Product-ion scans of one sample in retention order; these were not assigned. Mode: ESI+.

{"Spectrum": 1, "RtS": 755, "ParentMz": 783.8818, "ms2": [[783.8823,100],[123.0429,11],[237.1132,9],[137.0596,7],[209.0812,7],[181.0861,7],[425.2198,6],[323.1521,6],[329.1635,6],[267.1237,6],[311.1496,5],[195.1025,5],[255.1220,5],[253.1083,5],[411.2060,5],[423.2031,5],[211.1007,5],[381.1928,4],[197.0813,4],[251.1307,4],[387.2014,4],[351.1828,4]]}

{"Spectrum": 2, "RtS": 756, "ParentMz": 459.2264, "ms2": [[123.0431,100],[137.0585,51],[255.1248,47],[181.0854,46],[197.0816,43],[183.0643,40],[195.1033,29],[165.0540,28],[121.0647,27],[269.1419,27],[329.1661,26],[179.0709,22],[459.2215,22],[193.0843,21],[457.2488,21],[237.1118,21],[457.3286,20],[251.1290,16],[211.0978,16],[253.1431,16],[209.0840,14],[271.1220,13]]}

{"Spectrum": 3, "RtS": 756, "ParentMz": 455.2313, "ms2": [[209.0827,100],[123.0434,90],[237.1126,72],[267.1239,59],[223.0972,45],[181.0850,42],[193.0858,40],[137.0572,38],[453.2245,37],[207.1022,32],[325.1639,31],[265.1454,30],[255.1247,30],[197.0797,30],[253.1068,28],[295.1543,27],[179.0702,27],[195.1051,27],[251.1309,26],[253.1430,26],[455.2317,24],[323.1488,22]]}

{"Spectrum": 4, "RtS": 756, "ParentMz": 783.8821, "ms2": [[783.8830,100],[123.0422,8],[209.0814,7],[137.0589,6],[237.1124,5],[181.0861,5],[195.1009,5],[255.1235,5],[193.0865,5],[381.1962,4],[387.2048,4],[197.0801,4],[223.0959,4],[425.2226,4],[415.1997,4],[385.1931,4],[267.1241,3],[781.3858,3],[179.0693,3],[295.1558,3],[383.1690,3],[329.1640,3]]}

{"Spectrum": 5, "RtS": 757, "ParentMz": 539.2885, "ms2": [[123.0426,100],[237.1122,83],[193.0857,56],[181.0849,56],[179.0699,48],[295.1552,45],[209.0820,42],[235.1335,41],[197.0807,37],[295.1178,34],[281.1396,34],[253.1093,34],[195.1032,33],[223.0975,33],[537.2756,31],[221.1164,30],[539.2847,28],[265.1110,28],[137.0590,25],[267.1247,25],[293.1401,25],[251.1291,23]]}

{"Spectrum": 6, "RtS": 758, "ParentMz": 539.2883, "ms2": [[123.0436,100],[295.1571,74],[181.0859,57],[237.1146,56],[209.0818,55],[295.1193,52],[539.2940,48],[193.0853,44],[251.1288,43],[195.1021,42],[223.0984,42],[221.1161,40],[179.0707,36],[235.1359,35],[293.1409,35],[537.3085,33],[537.2677,33],[267.1243,30],[277.1424,30],[137.0587,29],[255.1234,27],[291.1619,26]]}

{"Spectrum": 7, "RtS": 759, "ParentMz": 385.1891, "ms2": [[255.1244,100],[123.0431,80],[183.0657,74],[197.0813,51],[181.0858,40],[237.1131,34],[137.0595,29],[179.0717,21],[385.1899,17],[195.1011,17],[223.0963,16],[121.0644,16],[295.1548,16],[209.0824,15],[253.1085,15],[311.1525,15],[235.1359,15],[177.0912,15],[383.2110,14],[251.0927,14],[179.1051,13],[193.0856,13]]}

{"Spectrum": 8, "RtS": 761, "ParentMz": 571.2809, "ms2": [[123.0436,100],[329.1624,84],[137.0589,70],[197.0818,70],[181.0866,69],[295.1555,57],[195.1021,56],[237.1139,52],[179.0696,51],[209.0809,49],[251.1308,42],[253.1087,40],[255.1233,35],[311.1518,35],[193.0857,32],[569.3008,29],[267.1239,28],[121.0644,26],[325.1688,26],[235.1357,25],[183.0671,25],[253.1443,25]]}

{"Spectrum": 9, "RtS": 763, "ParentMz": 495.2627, "ms2": [[123.0429,100],[181.0861,60],[193.0860,59],[209.0816,59],[251.1291,53],[237.1127,51],[179.0704,46],[197.0809,39],[495.2595,37],[493.2525,35],[253.1074,34],[235.1356,31],[195.1031,31],[221.1190,29],[267.1238,27],[223.0969,27],[205.0850,27],[191.0713,26],[137.0595,25],[251.0954,25],[123.0819,22],[179.1077,22]]}

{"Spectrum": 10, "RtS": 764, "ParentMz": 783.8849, "ms2": [[783.8845,100],[123.0430,4],[385.1873,4],[237.1131,3],[209.0797,3],[197.0814,3],[255.1238,3],[211.0966,3],[295.1554,3],[195.0997,3],[311.1497,3],[780.5303,2],[329.1642,2],[181.0858,2],[367.1782,2],[381.1929,2],[137.0580,2],[223.0971,2],[293.1418,2],[780.7858,2],[193.0850,2],[780.2784,2]]}

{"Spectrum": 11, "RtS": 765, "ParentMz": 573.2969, "ms2": [[123.0439,100],[329.1631,89],[255.1249,74],[181.0853,69],[197.0808,64],[195.1033,57],[209.0821,55],[237.1138,55],[311.1530,46],[137.0583,36],[295.1546,35],[571.3126,32],[325.1680,32],[313.1669,30],[571.4751,30],[327.1447,29],[211.0957,27],[573.2958,27],[309.1729,26],[235.1361,25],[179.0700,25],[138.0658,23]]}

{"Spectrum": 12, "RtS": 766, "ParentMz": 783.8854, "ms2": [[783.8849,100],[209.0826,5],[237.1129,4],[780.5311,4],[780.2801,4],[123.0439,4],[181.0865,4],[197.0811,3],[255.1242,3],[780.7826,3],[195.1012,3],[295.1572,3],[137.0593,3],[409.2691,3],[267.1239,2],[369.1956,2],[385.1876,2],[443.2242,2],[423.2045,2],[387.2039,2],[221.1187,2],[177.0920,2]]}

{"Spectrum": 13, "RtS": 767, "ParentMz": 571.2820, "ms2": [[123.0432,100],[209.0821,48],[329.1624,45],[255.1253,43],[195.1024,41],[181.0869,41],[237.1148,40],[197.0816,39],[223.0982,36],[137.0608,34],[193.0873,30],[569.3095,28],[183.0659,27],[311.1541,26],[251.1291,26],[295.1555,26],[211.0982,23],[309.1348,22],[313.1708,20],[571.2808,20],[267.1270,20],[325.1685,20]]}

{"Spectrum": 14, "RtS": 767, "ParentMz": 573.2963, "ms2": [[123.0434,100],[329.1639,79],[181.0869,63],[255.1253,52],[197.0813,51],[295.1573,50],[195.1005,49],[237.1146,45],[137.0587,38],[311.1526,35],[253.1105,28],[267.1249,27],[179.0703,27],[209.0835,27],[571.5107,26],[571.3159,26],[323.1494,25],[211.0985,24],[221.1196,22],[239.1320,22],[183.0657,21],[121.0641,21]]}

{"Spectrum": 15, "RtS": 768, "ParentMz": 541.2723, "ms2": [[123.0435,100],[237.1134,76],[295.1585,63],[181.0881,53],[195.1030,46],[235.1331,41],[267.1240,40],[209.0832,39],[251.1279,38],[197.0815,37],[295.1201,35],[223.0980,34],[539.2897,32],[179.0708,31],[283.1201,31],[277.1451,29],[121.0655,28],[177.0913,28],[137.0598,27],[251.0926,26],[193.0881,26],[325.1660,25]]}

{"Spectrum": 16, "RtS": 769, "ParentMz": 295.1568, "ms2": [[237.1134,100],[179.0708,98],[295.1547,26],[235.1334,20],[195.1009,18],[235.0976,17],[123.0439,13],[293.1436,13],[238.1150,13],[293.1781,12],[221.1205,10],[123.0827,9],[181.0872,8],[207.1042,6],[165.0905,6],[180.0739,5],[277.1451,5],[137.0590,5],[223.1001,5],[165.0506,5],[236.0942,5],[179.1073,4]]}

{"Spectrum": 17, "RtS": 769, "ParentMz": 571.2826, "ms2": [[123.0440,100],[181.0873,86],[209.0818,83],[197.0825,72],[329.1611,70],[311.1504,69],[137.0598,58],[237.1130,52],[255.1247,51],[195.1024,49],[295.1599,44],[179.0707,41],[267.1254,39],[323.1539,38],[235.1369,36],[193.0877,34],[223.0966,33],[571.2871,32],[569.3040,31],[283.1208,30],[253.1097,29],[313.1656,29]]}

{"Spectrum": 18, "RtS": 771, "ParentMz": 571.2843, "ms2": [[123.0429,100],[329.1633,83],[137.0592,76],[197.0806,69],[181.0870,65],[237.1123,58],[195.1022,54],[209.0828,50],[255.1244,46],[325.1663,42],[311.1523,38],[193.0887,37],[569.3145,34],[211.0972,33],[267.1254,32],[253.1085,31],[313.1668,29],[253.1437,29],[251.1309,29],[223.0962,28],[295.1555,28],[281.1412,28]]}

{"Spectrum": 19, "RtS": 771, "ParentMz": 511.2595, "ms2": [[123.0441,100],[209.0816,89],[267.1248,53],[181.0860,51],[223.0989,49],[137.0592,49],[193.0869,48],[251.1299,41],[509.2737,41],[235.1358,37],[197.0812,36],[237.1134,35],[511.2619,34],[179.0710,33],[253.1085,32],[255.1243,30],[195.1028,26],[323.1519,26],[325.1674,26],[295.1614,25],[311.1532,24],[249.1126,24]]}

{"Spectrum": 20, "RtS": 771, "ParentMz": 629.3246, "ms2": [[329.1634,100],[123.0435,65],[181.0871,59],[197.0818,59],[311.1531,54],[255.1240,47],[237.1138,42],[295.1576,40],[195.1010,36],[323.1522,35],[209.0831,34],[629.3278,33],[341.1607,33],[193.0884,33],[325.1682,31],[251.1290,25],[327.1479,24],[137.0599,24],[627.3353,24],[313.1676,23],[267.1254,21],[183.0674,21]]}

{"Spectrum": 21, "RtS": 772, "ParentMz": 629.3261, "ms2": [[329.1640,100],[123.0441,72],[237.1140,65],[255.1239,55],[181.0869,53],[311.1511,52],[197.0814,51],[209.0835,50],[195.1034,47],[313.1672,43],[295.1588,41],[137.0596,40],[323.1507,39],[341.1641,38],[369.1949,33],[183.0659,31],[627.3391,31],[267.1244,29],[223.0983,29],[193.0876,27],[251.1305,27],[253.1084,26]]}

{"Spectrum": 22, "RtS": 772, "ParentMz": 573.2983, "ms2": [[123.0437,100],[329.1637,91],[255.1272,78],[181.0872,76],[195.1025,62],[197.0814,60],[137.0596,56],[237.1138,45],[267.1252,40],[295.1591,37],[193.0877,36],[573.2969,35],[209.0816,33],[325.1668,32],[179.0707,31],[311.1522,28],[253.1076,28],[183.0647,27],[571.2907,26],[251.1294,25],[121.0638,24],[571.4800,24]]}

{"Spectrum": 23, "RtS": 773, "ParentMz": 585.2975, "ms2": [[123.0438,100],[329.1625,96],[209.0820,71],[181.0875,67],[197.0803,67],[295.1567,63],[325.1660,61],[223.0985,60],[311.1527,58],[137.0592,55],[237.1141,50],[255.1270,42],[583.3229,39],[235.1363,38],[193.0874,35],[267.1249,35],[341.1646,34],[313.1666,32],[295.1216,32],[279.1255,32],[323.1524,31],[253.1070,31]]}

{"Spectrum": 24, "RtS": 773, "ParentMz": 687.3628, "ms2": [[329.1627,100],[255.1260,62],[123.0426,57],[381.1953,50],[685.4470,48],[341.1620,48],[137.0597,47],[385.1889,46],[181.0876,44],[197.0835,40],[195.1031,37],[237.1124,37],[193.0863,36],[183.0658,36],[387.2090,34],[369.1930,32],[311.1534,31],[325.1674,30],[209.0838,28],[367.1783,27],[223.0985,27],[295.1562,27]]}

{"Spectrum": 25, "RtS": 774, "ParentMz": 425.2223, "ms2": [[237.1132,100],[123.0435,75],[179.0711,51],[295.1569,50],[235.1359,46],[181.0860,46],[209.0812,44],[223.0983,43],[425.2208,38],[423.2434,35],[255.1233,35],[193.0869,35],[137.0594,34],[195.1030,34],[183.0664,28],[423.2134,28],[177.0916,26],[267.1257,26],[251.1287,23],[179.1070,22],[307.1567,21],[293.1436,19]]}

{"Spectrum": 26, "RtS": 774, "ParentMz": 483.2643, "ms2": [[237.1139,100],[123.0435,98],[181.0881,73],[295.1561,62],[209.0822,54],[483.2614,52],[195.1022,51],[193.0878,47],[223.0974,46],[179.0717,42],[481.2721,41],[137.0599,38],[351.1829,37],[267.1251,37],[235.1342,35],[251.1316,35],[277.1476,34],[255.1220,34],[197.0809,33],[293.1420,32],[121.0646,32],[253.1445,31]]}

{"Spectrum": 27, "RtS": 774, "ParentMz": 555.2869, "ms2": [[123.0435,100],[295.1574,57],[181.0869,56],[237.1134,56],[195.1036,49],[209.0822,43],[137.0601,41],[251.1292,40],[311.1531,37],[553.3031,35],[555.2832,34],[179.0712,32],[197.0815,31],[267.1234,30],[193.0876,30],[223.0984,28],[235.1350,28],[295.1224,25],[163.0777,25],[309.1371,23],[221.1188,23],[329.1602,23]]}

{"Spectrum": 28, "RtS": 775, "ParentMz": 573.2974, "ms2": [[123.0435,100],[329.1638,91],[181.0866,82],[197.0819,78],[255.1249,61],[195.1034,56],[295.1562,56],[237.1133,54],[137.0602,53],[223.0971,45],[267.1257,41],[179.0704,35],[183.0644,32],[279.1270,29],[573.2999,29],[165.0558,28],[209.0827,28],[193.0863,26],[311.1520,26],[571.2832,26],[211.0986,24],[253.1455,24]]}

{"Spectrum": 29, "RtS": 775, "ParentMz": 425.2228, "ms2": [[237.1142,100],[123.0435,82],[295.1570,56],[179.0708,54],[195.1034,50],[181.0859,50],[223.0969,46],[193.0862,42],[209.0817,40],[235.1332,33],[137.0607,31],[179.1064,31],[423.2381,31],[425.2169,30],[293.1437,26],[267.1242,25],[121.0643,25],[255.1257,23],[163.0778,23],[197.0811,22],[239.0962,19],[165.0544,18]]}

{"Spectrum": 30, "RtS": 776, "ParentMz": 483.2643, "ms2": [[237.1147,100],[181.0873,74],[209.0831,73],[123.0435,68],[295.1577,55],[179.0717,53],[195.1024,51],[193.0860,50],[251.1313,46],[235.1340,45],[481.2632,41],[483.2643,40],[221.1194,39],[223.0993,35],[177.0911,33],[165.0556,32],[255.1255,31],[121.0647,29],[253.1070,28],[137.0607,27],[179.1079,26],[311.1512,25]]}

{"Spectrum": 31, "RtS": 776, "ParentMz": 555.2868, "ms2": [[123.0437,100],[181.0872,66],[237.1159,63],[295.1583,50],[253.1098,43],[209.0815,42],[195.1030,42],[311.1524,41],[251.1303,40],[223.0973,38],[197.0832,35],[193.0873,34],[137.0596,31],[235.1348,30],[555.2837,30],[177.0910,29],[553.3079,29],[179.0715,29],[295.1210,28],[267.1228,27],[329.1624,26],[255.1255,25]]}

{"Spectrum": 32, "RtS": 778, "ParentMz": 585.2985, "ms2": [[329.1649,100],[123.0437,93],[197.0819,64],[255.1254,59],[209.0816,56],[237.1138,56],[341.1625,53],[181.0863,51],[137.0610,49],[311.1519,48],[267.1255,47],[223.0992,44],[183.0652,43],[323.1543,39],[207.1021,33],[195.1041,32],[279.1268,31],[179.1076,30],[297.1365,30],[313.1676,27],[295.1588,27],[283.1172,26]]}

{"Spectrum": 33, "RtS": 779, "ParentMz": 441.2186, "ms2": [[123.0440,100],[237.1145,67],[209.0812,52],[255.1251,51],[195.1035,47],[181.0877,39],[251.1304,38],[439.2375,35],[137.0604,32],[179.0706,31],[267.1257,29],[197.0838,27],[235.1331,27],[177.0921,26],[223.1003,26],[295.1569,26],[183.0670,25],[193.0866,23],[165.0564,21],[293.1397,19],[253.1113,17],[239.0912,17]]}

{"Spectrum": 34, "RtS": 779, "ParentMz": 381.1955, "ms2": [[209.0829,100],[381.1920,69],[123.0435,60],[193.0868,40],[237.1124,37],[379.1803,35],[179.0719,34],[223.0983,32],[195.1031,30],[321.1378,29],[179.1074,29],[323.1519,28],[267.1230,27],[255.1259,26],[293.1788,25],[121.0664,24],[137.0601,22],[181.0851,22],[253.1470,21],[307.1558,19],[379.2188,18],[253.1114,18]]}

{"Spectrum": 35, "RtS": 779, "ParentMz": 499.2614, "ms2": [[123.0436,100],[255.1258,61],[181.0872,55],[237.1156,54],[137.0595,49],[195.1029,49],[209.0816,44],[197.0827,41],[253.1070,38],[295.1557,36],[309.1729,34],[497.2814,33],[179.0718,32],[193.0873,32],[177.0906,30],[251.1303,30],[235.1335,29],[183.0659,29],[223.0983,28],[499.2613,26],[369.1964,25],[497.2466,22]]}

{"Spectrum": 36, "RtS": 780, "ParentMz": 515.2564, "ms2": [[123.0445,100],[181.0872,82],[197.0822,76],[255.1238,54],[237.1137,53],[137.0603,50],[209.0836,48],[325.1706,45],[251.1290,43],[513.2742,39],[295.1582,37],[195.1019,36],[267.1245,36],[193.0865,34],[179.0721,34],[183.0648,30],[211.0986,29],[121.0655,29],[139.0774,27],[269.1402,27],[253.1081,21],[253.1435,21]]}

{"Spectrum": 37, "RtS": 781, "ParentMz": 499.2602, "ms2": [[123.0438,100],[181.0868,79],[195.1031,68],[237.1147,67],[197.0820,53],[255.1247,51],[223.0992,45],[295.1580,45],[179.0696,43],[209.0841,42],[235.1356,40],[137.0598,35],[497.2782,31],[251.1304,30],[369.1938,29],[193.0871,28],[307.1579,28],[367.1796,26],[267.1241,26],[325.1687,25],[499.2583,24],[221.1179,23]]}

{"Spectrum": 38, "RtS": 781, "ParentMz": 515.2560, "ms2": [[123.0435,100],[181.0874,59],[209.0829,52],[255.1252,52],[195.1028,49],[237.1160,44],[197.0817,42],[137.0597,40],[251.1297,33],[267.1235,27],[253.1080,26],[193.0864,25],[223.0993,25],[513.2763,22],[179.0712,22],[121.0637,20],[251.0938,20],[295.1585,20],[311.1534,20],[271.1198,19],[239.0930,17],[515.2595,17]]}

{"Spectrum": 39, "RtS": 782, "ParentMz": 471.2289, "ms2": [[209.0837,100],[123.0434,71],[197.0823,53],[267.1261,49],[181.0891,47],[195.1032,41],[325.1670,40],[237.1144,36],[193.0877,36],[251.1295,36],[255.1233,36],[137.0601,31],[469.2548,30],[223.1011,28],[283.1213,28],[281.1404,27],[207.1033,26],[183.0662,26],[211.0977,25],[121.0651,22],[179.1082,22],[165.0556,21]]}

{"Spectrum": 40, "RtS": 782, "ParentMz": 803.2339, "ms2": [[803.2343,100],[197.0821,9],[123.0437,6],[209.0817,6],[255.1237,6],[195.1036,6],[181.0853,5],[237.1161,5],[137.0602,5],[295.1555,4],[427.2375,4],[193.0867,4],[211.0974,4],[443.2365,4],[223.0955,4],[253.1094,3],[267.1234,3],[385.1908,3],[283.1203,3],[251.1290,3],[415.2008,3],[425.2182,3]]}

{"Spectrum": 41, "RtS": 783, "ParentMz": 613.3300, "ms2": [[123.0440,100],[329.1615,87],[181.0869,65],[311.1512,65],[237.1143,64],[195.1037,60],[209.0817,57],[295.1569,51],[137.0600,50],[610.3522,48],[223.0978,44],[341.1656,44],[255.1246,41],[197.0806,41],[611.3519,39],[267.1250,36],[193.0879,31],[211.0979,31],[313.1683,29],[183.0657,29],[325.1710,27],[277.1451,27]]}

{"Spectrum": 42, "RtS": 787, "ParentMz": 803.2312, "ms2": [[803.2311,100],[255.1240,8],[181.0865,7],[209.0817,7],[195.1016,7],[137.0591,7],[197.0821,7],[123.0431,6],[223.0980,5],[801.4131,5],[443.2301,5],[385.1883,4],[369.1944,4],[237.1128,4],[183.0659,4],[239.0920,4],[283.1195,4],[295.1563,4],[311.1503,4],[427.1977,4],[403.1986,4],[427.2313,3]]}

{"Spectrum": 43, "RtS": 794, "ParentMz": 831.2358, "ms2": [[831.2347,100],[828.2858,18],[828.0808,17],[828.4791,14],[166.0921,8],[828.6899,8],[827.8813,7],[798.2161,7],[133.0891,6],[798.4689,6],[797.9639,6],[144.0785,6],[210.1209,6],[801.6675,5],[828.8906,5],[798.7191,5],[801.8672,5],[226.9547,4],[123.0428,4],[188.1066,4],[819.6863,4],[819.2817,4]]}

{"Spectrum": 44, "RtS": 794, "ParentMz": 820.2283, "ms2": [[820.2288,100],[166.0935,12],[188.1069,12],[133.0882,11],[792.8597,10],[89.0608,10],[226.9554,10],[144.0792,9],[787.2115,9],[177.1145,7],[793.0612,7],[787.4655,7],[786.9578,7],[784.2593,6],[817.4625,6],[787.7084,6],[766.8492,6],[766.4471,5],[210.1224,5],[793.2620,5],[232.1352,5],[811.0768,5]]}

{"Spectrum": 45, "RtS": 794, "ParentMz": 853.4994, "ms2": [[853.5002,100],[226.9553,18],[133.0889,13],[820.4846,12],[820.7348,10],[144.0781,9],[362.9324,9],[851.5148,8],[166.0922,8],[837.0879,7],[820.2333,7],[242.9299,7],[850.2266,6],[850.4824,6],[177.1148,6],[210.1204,6],[430.9220,6],[842.2412,6],[850.8345,6],[819.9778,5],[851.1666,5],[137.0596,5]]}

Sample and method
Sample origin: Homo sapiens
Instrument: maXis
Preparation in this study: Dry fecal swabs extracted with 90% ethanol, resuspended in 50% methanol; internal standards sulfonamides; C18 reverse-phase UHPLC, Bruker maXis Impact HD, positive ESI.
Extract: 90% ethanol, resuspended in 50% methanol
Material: feces (swab extract)
Method: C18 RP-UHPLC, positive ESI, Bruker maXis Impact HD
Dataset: feeding study
